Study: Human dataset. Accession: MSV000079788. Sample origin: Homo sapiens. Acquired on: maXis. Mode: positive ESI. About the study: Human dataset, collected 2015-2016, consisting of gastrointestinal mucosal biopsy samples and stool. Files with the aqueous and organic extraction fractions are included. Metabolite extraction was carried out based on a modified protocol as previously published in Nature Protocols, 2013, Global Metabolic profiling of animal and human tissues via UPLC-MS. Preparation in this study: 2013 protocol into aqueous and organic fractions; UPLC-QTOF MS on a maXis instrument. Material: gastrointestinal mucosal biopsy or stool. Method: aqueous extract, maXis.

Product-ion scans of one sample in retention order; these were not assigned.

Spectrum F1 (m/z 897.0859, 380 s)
m/z (Th): 102.044 113.033 117.064 124.052 131.040 133.056 134.058 146.060 155.064 159.064 168.067 175.056 177.071 178.074 190.076 199.079 221.087 265.103
relative abundance: 34 6 8 39 6 100 7 29 17 4 12 10 60 4 6 8 16 6

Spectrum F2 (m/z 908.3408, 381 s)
m/z (Th): 102.044 117.064 124.052 131.040 133.055 134.059 144.043 146.060 155.063 159.064 168.067 175.056 177.071 188.059 190.075 199.079 221.087 265.103
relative abundance: 25 7 33 8 100 5 5 26 17 5 11 7 63 5 5 8 13 7

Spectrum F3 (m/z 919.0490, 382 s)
m/z (Th): 102.039 113.028 117.058 124.046 131.034 133.049 134.052 144.037 146.053 155.055 168.060 175.047 177.063 178.066 190.067 199.070 221.076 265.091
relative abundance: 31 5 10 38 10 100 6 7 30 20 11 11 58 5 7 9 19 5

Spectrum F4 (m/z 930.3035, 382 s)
m/z (Th): 102.039 113.028 117.058 124.046 131.035 133.049 134.052 144.036 146.053 155.056 166.044 168.059 175.047 177.063 190.067 199.070 221.077 265.091
relative abundance: 32 6 8 37 6 100 7 7 29 19 6 12 8 58 6 7 16 6

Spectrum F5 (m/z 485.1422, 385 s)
m/z (Th): 102.035 111.035 117.053 124.042 131.033 133.044 134.047 138.987 144.030 146.047 146.994 155.050 159.055 162.978 174.016 177.056 195.014 196.024
relative abundance: 48 9 10 37 8 100 10 9 7 24 7 13 11 7 7 41 9 9

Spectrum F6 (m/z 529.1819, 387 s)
m/z (Th): 102.042 124.048 131.025 133.051 137.027 138.995 139.015 144.037 146.055 147.001 152.021 155.058 166.045 174.027 177.064 183.010 196.036 221.077
relative abundance: 51 39 19 100 22 31 20 23 27 19 23 27 21 17 80 27 19 18

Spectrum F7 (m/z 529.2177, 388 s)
m/z (Th): 102.048 111.051 124.056 131.040 133.060 137.036 139.006 144.049 146.067 152.030 155.067 160.015 161.015 166.056 174.037 177.078 218.057 221.095
relative abundance: 46 8 57 11 100 10 15 11 28 15 16 9 13 10 13 67 9 10

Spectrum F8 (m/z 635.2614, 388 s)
m/z (Th): 102.048 110.050 120.058 124.056 129.077 130.042 131.036 133.060 136.049 138.006 144.049 146.065 155.066 168.076 177.077 186.087 188.064 221.094
relative abundance: 42 33 22 36 34 14 23 100 20 17 25 51 25 15 50 15 16 17

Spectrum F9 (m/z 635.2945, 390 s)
m/z (Th): 102.053 110.057 124.063 133.067 136.056 144.056 146.073 160.022 161.023 166.066 168.083 175.068 177.086 188.076 190.094 210.082 221.106 393.153
relative abundance: 49 15 41 99 23 91 51 29 27 54 17 18 100 35 18 25 26 18

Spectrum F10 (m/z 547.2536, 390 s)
m/z (Th): 102.053 117.075 124.062 133.067 144.055 146.073 155.075 161.023 166.068 174.046 175.066 177.087 183.031 190.093 196.057 287.108 305.110 437.171
relative abundance: 52 12 52 100 13 47 26 8 8 12 10 58 8 8 8 8 11 8

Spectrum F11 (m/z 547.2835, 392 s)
m/z (Th): 102.058 115.070 124.069 131.059 133.075 133.096 134.078 139.023 144.064 146.082 155.088 166.077 175.082 177.096 178.101 221.117 265.146 349.160
relative abundance: 45 11 35 10 100 8 12 10 15 22 17 15 12 44 8 16 14 8

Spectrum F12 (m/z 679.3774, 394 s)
m/z (Th): 102.063 120.074 124.074 129.096 133.080 136.069 155.090 167.077 177.101 178.105 187.138 188.094 195.103 201.112 210.105 221.126 285.184 471.725
relative abundance: 52 78 68 73 100 44 35 32 71 25 25 49 26 41 30 36 25 25

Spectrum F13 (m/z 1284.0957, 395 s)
m/z (Th): 101.067 110.067 120.076 129.098 136.070 143.113 186.118 189.117 191.110 216.091 284.113 656.317 730.862 823.980 974.487 997.541 1047.076 1047.559
relative abundance: 26 25 100 82 45 21 21 28 21 34 43 19 21 21 20 22 20 23

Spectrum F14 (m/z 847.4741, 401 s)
m/z (Th): 110.068 120.077 129.099 130.061 136.072 159.088 169.092 173.122 183.143 185.160 201.117 209.097 212.096 213.154 270.134 312.149 812.752 813.421
relative abundance: 87 66 100 17 57 40 30 16 14 21 17 15 30 16 18 17 18 19

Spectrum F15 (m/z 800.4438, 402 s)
m/z (Th): 110.068 120.077 129.099 136.071 141.098 159.085 169.093 173.124 185.160 209.096 212.098 213.154 226.111 237.121 298.131 467.177 654.335 767.416
relative abundance: 100 47 79 35 19 34 14 17 35 27 13 25 19 14 22 14 17 15

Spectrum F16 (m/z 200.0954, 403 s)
m/z (Th): 106.058 107.067 108.038 109.046 110.050 118.916 124.020 149.017 153.084 154.058 165.066 167.065 168.072 184.062 185.075 188.975 198.080 200.095
relative abundance: 24 24 16 100 9 6 6 14 6 11 6 6 5 9 8 6 8 52

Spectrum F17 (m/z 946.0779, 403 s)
m/z (Th): 110.065 120.074 129.094 136.068 149.017 157.088 159.079 169.089 173.120 185.154 201.111 209.091 213.076 214.143 240.119 249.108 284.111 654.318
relative abundance: 100 78 82 43 23 22 22 24 34 61 22 44 29 21 25 24 31 24

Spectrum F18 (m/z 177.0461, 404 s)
m/z (Th): 93.030 121.023 122.025 149.016 150.020 151.021
relative abundance: 4 30 4 100 11 2

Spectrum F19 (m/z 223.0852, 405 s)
m/z (Th): 121.023 149.017 150.020
relative abundance: 11 100 11

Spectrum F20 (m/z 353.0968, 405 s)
m/z (Th): 102.991 111.993 120.998 130.004 139.009 149.016 167.988 176.994 185.998 189.013 195.003 204.007 209.017 214.027 222.982 223.032 233.001 251.011
relative abundance: 8 7 9 8 9 15 24 24 49 5 100 36 7 8 8 10 7 6

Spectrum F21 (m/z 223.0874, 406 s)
m/z (Th): 121.024 149.018 150.021
relative abundance: 13 100 11

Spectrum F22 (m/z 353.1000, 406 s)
m/z (Th): 120.999 130.006 139.010 149.018 160.986 167.990 176.994 181.009 186.000 195.005 196.006 204.010 204.972 207.025 209.020 223.036 225.036 251.009
relative abundance: 7 7 13 24 5 20 33 7 41 100 8 40 6 9 7 13 5 6

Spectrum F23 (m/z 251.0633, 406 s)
m/z (Th): 92.025 111.992 116.964 121.000 146.068 149.018 151.046 165.996 167.912 178.956 181.969 195.002 196.969 207.950 208.974 210.094 211.155 226.987
relative abundance: 17 19 9 12 9 100 10 11 11 16 11 18 19 12 14 9 12 12

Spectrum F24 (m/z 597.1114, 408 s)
m/z (Th): 102.066 120.077 133.082 155.096 177.107 189.017 233.007 251.015 269.026 270.030 281.043 282.046 299.054 301.052 317.063 375.028 378.969 393.039
relative abundance: 24 14 16 22 18 14 30 14 22 14 70 22 100 20 24 19 14 20

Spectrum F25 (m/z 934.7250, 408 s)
m/z (Th): 110.069 120.079 129.100 136.072 159.087 185.161 186.120 209.100 209.137 212.097 213.081 213.153 237.128 251.144 283.135 284.118 298.130 325.177
relative abundance: 74 66 100 53 27 51 24 27 24 27 34 32 74 30 28 50 23 25

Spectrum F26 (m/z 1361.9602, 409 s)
m/z (Th): 110.070 120.080 129.102 136.074 140.072 185.126 189.122 191.115 226.151 284.122 347.171 369.210 649.586 656.592 713.156 912.814 974.190 974.511
relative abundance: 23 100 49 54 20 18 72 22 20 55 26 22 24 20 18 19 23 24

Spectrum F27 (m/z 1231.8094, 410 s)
m/z (Th): 110.070 120.080 129.101 132.104 136.074 138.055 169.093 185.163 189.121 191.116 204.081 226.153 266.158 284.123 526.280 631.819 649.340 656.335
relative abundance: 49 92 100 28 99 27 29 26 45 29 32 25 29 72 25 25 27 26

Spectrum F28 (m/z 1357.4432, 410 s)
m/z (Th): 110.070 120.079 121.085 129.101 136.074 171.109 191.118 226.119 226.152 231.097 280.162 284.124 369.208 678.111 685.097 730.902 912.482 912.813
relative abundance: 40 84 22 79 100 23 24 22 28 22 22 54 26 21 21 30 26 23

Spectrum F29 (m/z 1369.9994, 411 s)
m/z (Th): 110.070 120.080 129.101 136.074 143.117 183.146 189.121 200.104 201.123 204.081 219.115 231.098 284.121 656.583 730.889 875.123 912.482 1023.188
relative abundance: 29 100 73 57 22 21 31 35 22 21 23 28 52 25 21 22 25 22

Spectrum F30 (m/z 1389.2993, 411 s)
m/z (Th): 110.070 120.080 129.102 132.101 136.074 143.118 152.056 189.120 191.115 200.100 226.117 284.123 397.209 649.587 684.859 685.354 767.654 875.457
relative abundance: 26 100 38 42 62 41 44 62 28 32 26 95 28 38 35 25 26 30

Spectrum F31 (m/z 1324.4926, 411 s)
m/z (Th): 110.071 120.080 129.101 132.100 136.074 189.122 212.141 240.098 242.148 284.122 628.535 649.846 656.587 685.103 685.358 730.637 730.895 731.139
relative abundance: 35 100 74 29 56 24 30 23 26 60 28 22 42 24 26 31 38 28

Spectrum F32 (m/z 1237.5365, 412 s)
m/z (Th): 120.081 121.083 129.102 136.074 185.091 189.120 191.114 201.121 211.141 219.111 240.097 284.121 285.118 397.206 649.579 684.857 685.111 842.100
relative abundance: 91 30 85 100 27 59 28 31 46 29 35 84 28 36 33 42 32 30

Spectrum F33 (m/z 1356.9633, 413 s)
m/z (Th): 104.053 110.071 120.079 129.102 136.075 169.097 189.122 191.118 219.109 284.120 347.170 369.205 397.204 656.583 685.103 730.632 731.146 974.840
relative abundance: 27 44 83 59 54 26 49 34 31 100 25 24 48 25 28 27 25 37

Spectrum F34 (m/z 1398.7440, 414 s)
m/z (Th): 110.071 120.080 129.101 136.074 169.097 189.121 200.101 201.123 219.113 226.117 240.096 284.122 347.168 656.836 684.607 713.134 730.891 912.484
relative abundance: 42 100 55 72 33 59 28 29 34 24 27 53 29 36 28 27 33 39

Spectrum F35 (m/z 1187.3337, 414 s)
m/z (Th): 103.053 110.071 120.079 129.101 136.075 143.114 171.112 183.146 189.122 217.131 219.111 226.117 235.100 284.120 397.202 655.830 684.859 733.015
relative abundance: 41 48 100 100 93 32 28 34 31 39 29 54 32 50 47 31 50 29

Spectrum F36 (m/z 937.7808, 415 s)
m/z (Th): 110.070 120.079 129.102 136.075 157.094 159.088 166.060 187.069 201.122 212.145 227.062 238.127 240.132 268.159 325.183 340.193 475.169 486.195
relative abundance: 100 97 100 53 32 72 30 34 32 26 28 27 28 32 32 31 32 27

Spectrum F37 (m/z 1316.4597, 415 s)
m/z (Th): 110.070 120.080 129.101 136.074 138.056 169.095 189.120 191.115 204.082 219.107 284.121 324.127 326.124 649.581 684.610 713.131 730.630 730.887
relative abundance: 44 100 62 64 27 33 51 41 32 24 67 29 25 43 34 34 25 29

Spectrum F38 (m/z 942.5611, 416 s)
m/z (Th): 110.069 120.080 121.081 129.100 136.073 159.090 173.126 185.091 186.123 216.096 231.106 233.092 240.136 259.102 716.440 716.934 823.500 824.000
relative abundance: 31 100 21 68 23 22 21 31 23 26 22 23 26 21 22 22 26 29

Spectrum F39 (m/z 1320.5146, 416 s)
m/z (Th): 103.053 110.070 119.050 120.079 129.101 132.098 136.074 141.064 183.146 185.094 189.120 191.114 219.110 284.122 656.595 656.836 731.139 913.135
relative abundance: 30 41 35 100 52 35 68 30 35 37 45 32 47 96 30 31 33 36

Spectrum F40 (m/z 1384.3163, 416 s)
m/z (Th): 120.079 129.101 132.101 136.074 143.116 152.055 185.090 185.126 191.120 211.140 217.080 284.121 666.345 713.130 730.891 912.480 912.814 913.479
relative abundance: 100 62 30 71 32 32 32 26 25 26 25 67 25 28 36 28 27 24

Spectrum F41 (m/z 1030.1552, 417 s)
m/z (Th): 104.051 110.071 120.079 129.099 136.072 157.132 159.089 183.150 201.123 212.099 229.116 240.128 244.123 245.090 329.171 344.157 542.217 574.285
relative abundance: 25 41 100 50 31 26 70 24 24 25 25 30 30 35 29 50 30 25

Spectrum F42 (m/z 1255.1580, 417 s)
m/z (Th): 103.053 110.070 120.079 129.101 136.074 143.113 191.112 200.136 219.107 228.128 284.118 649.583 656.325 684.843 730.872 874.774 875.110 912.799
relative abundance: 37 52 98 100 57 37 51 37 61 44 50 38 37 47 38 36 35 40

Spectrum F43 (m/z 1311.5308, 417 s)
m/z (Th): 101.070 110.069 120.080 129.101 136.073 141.098 152.051 189.120 191.112 201.119 249.151 280.158 284.120 654.814 656.574 684.851 685.091 731.128
relative abundance: 53 73 93 100 65 38 56 67 52 55 46 38 97 48 62 41 62 39

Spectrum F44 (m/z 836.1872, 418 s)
m/z (Th): 110.070 120.078 129.100 130.062 136.073 155.079 156.074 159.087 169.090 169.131 173.124 186.122 201.121 209.100 212.100 213.082 228.127 240.127
relative abundance: 68 61 100 27 71 20 20 38 19 27 26 25 20 21 28 32 21 24

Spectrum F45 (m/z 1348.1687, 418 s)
m/z (Th): 120.077 129.062 129.100 132.100 136.072 143.118 171.112 189.119 201.120 219.109 226.074 226.149 284.119 285.124 347.159 656.833 660.345 731.376
relative abundance: 100 27 53 25 66 29 31 49 28 24 27 34 30 24 24 29 25 26

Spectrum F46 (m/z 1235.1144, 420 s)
m/z (Th): 103.053 110.070 120.079 129.102 136.074 141.101 159.095 189.121 211.145 235.107 284.123 285.128 397.204 649.590 656.348 677.608 684.854 780.292
relative abundance: 25 71 89 100 53 31 24 34 30 34 48 25 24 30 32 29 45 28

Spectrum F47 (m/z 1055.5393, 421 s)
m/z (Th): 102.056 120.083 129.104 136.078 156.077 159.094 173.096 199.108 215.140 226.161 227.107 228.139 235.113 244.098 270.112 326.181 357.182 598.327
relative abundance: 23 79 100 59 23 32 27 30 27 24 23 29 37 24 24 24 23 24

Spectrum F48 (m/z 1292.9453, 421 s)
m/z (Th): 110.073 120.084 129.105 136.078 143.119 189.127 191.121 218.153 225.123 229.087 244.095 246.112 284.133 357.147 375.199 470.232 649.611 875.114
relative abundance: 22 100 55 56 28 31 21 30 22 30 49 27 55 82 20 31 21 21

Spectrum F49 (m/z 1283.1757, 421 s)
m/z (Th): 120.083 129.104 136.078 189.125 191.106 216.102 228.139 229.086 242.154 244.098 246.112 284.129 326.139 357.149 357.179 470.238 571.287 581.257
relative abundance: 93 36 46 35 38 35 41 31 28 100 52 28 30 99 58 53 28 26

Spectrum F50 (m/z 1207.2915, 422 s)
m/z (Th): 110.074 120.083 129.105 136.078 157.140 159.095 169.100 185.095 189.129 213.092 216.100 244.096 258.127 284.127 369.223 454.251 588.277 657.360
relative abundance: 20 85 100 50 19 23 20 30 30 27 22 21 21 49 20 28 27 19

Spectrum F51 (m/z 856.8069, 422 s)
m/z (Th): 110.074 120.083 129.105 130.069 132.084 136.078 159.094 171.115 173.132 199.111 201.128 213.091 228.138 286.125 297.161 312.161 427.187 673.371
relative abundance: 31 99 100 27 23 57 76 19 18 17 18 42 19 19 20 19 17 20

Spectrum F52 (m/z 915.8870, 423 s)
m/z (Th): 110.072 120.083 129.105 132.083 136.077 159.094 171.116 173.130 185.131 186.088 201.127 213.091 226.124 232.114 242.154 258.119 284.131 427.192
relative abundance: 18 92 97 19 47 100 18 16 25 16 23 28 18 17 20 15 19 19

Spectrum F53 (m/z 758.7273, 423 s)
m/z (Th): 110.074 120.083 129.104 130.068 130.107 136.078 141.104 155.083 157.137 159.094 169.100 185.096 185.132 201.127 213.089 229.126 237.141 240.138
relative abundance: 27 61 100 22 21 43 14 16 16 59 14 14 15 19 17 13 14 16

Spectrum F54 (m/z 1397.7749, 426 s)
m/z (Th): 102.052 110.070 120.080 129.101 130.068 136.075 152.056 159.089 189.121 204.086 226.119 284.124 378.175 684.618 684.866 731.146 913.492 1313.158
relative abundance: 32 27 91 68 27 79 25 37 54 26 30 100 26 36 30 29 28 26

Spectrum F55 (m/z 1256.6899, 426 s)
m/z (Th): 110.069 120.080 129.103 130.063 132.101 136.074 159.092 168.065 171.113 186.092 201.123 217.084 226.158 274.090 284.124 656.360 656.584 677.639
relative abundance: 58 100 84 38 51 74 59 53 49 38 38 41 37 37 39 33 65 35

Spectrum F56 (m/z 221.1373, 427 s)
m/z (Th): 54.011 93.036 93.976 97.879 118.931 121.028 122.037 122.975 127.891 149.023 150.025 161.094 167.033 177.052 188.928 206.093 219.072
relative abundance: 2 3 2 2 2 23 3 3 2 100 11 2 4 2 3 2 3

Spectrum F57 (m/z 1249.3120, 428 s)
m/z (Th): 120.081 129.102 132.082 136.075 138.054 159.089 185.096 204.082 212.103 213.088 216.098 245.127 284.123 453.224 556.278 656.334 685.125 713.399
relative abundance: 100 68 30 54 28 67 34 32 31 25 27 34 40 27 28 34 33 29

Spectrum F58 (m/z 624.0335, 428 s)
m/z (Th): 393.971 413.976 455.985 475.991 477.988 540.005 558.014 622.029 624.033
relative abundance: 3 3 2 3 5 13 5 100 3

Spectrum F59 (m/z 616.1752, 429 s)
m/z (Th): 102.064 124.073 133.088 136.066 144.079 166.091 177.111 183.053 243.107 498.154 499.146 518.531 544.142 557.163 558.164 559.167 614.185 616.174
relative abundance: 3 3 4 3 5 3 5 3 3 5 3 3 3 38 23 3 8 100

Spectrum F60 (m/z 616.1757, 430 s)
m/z (Th): 498.151 499.147 555.165 556.169 557.163 558.167 559.165 614.179 616.176
relative abundance: 3 1 4 2 46 15 4 7 100
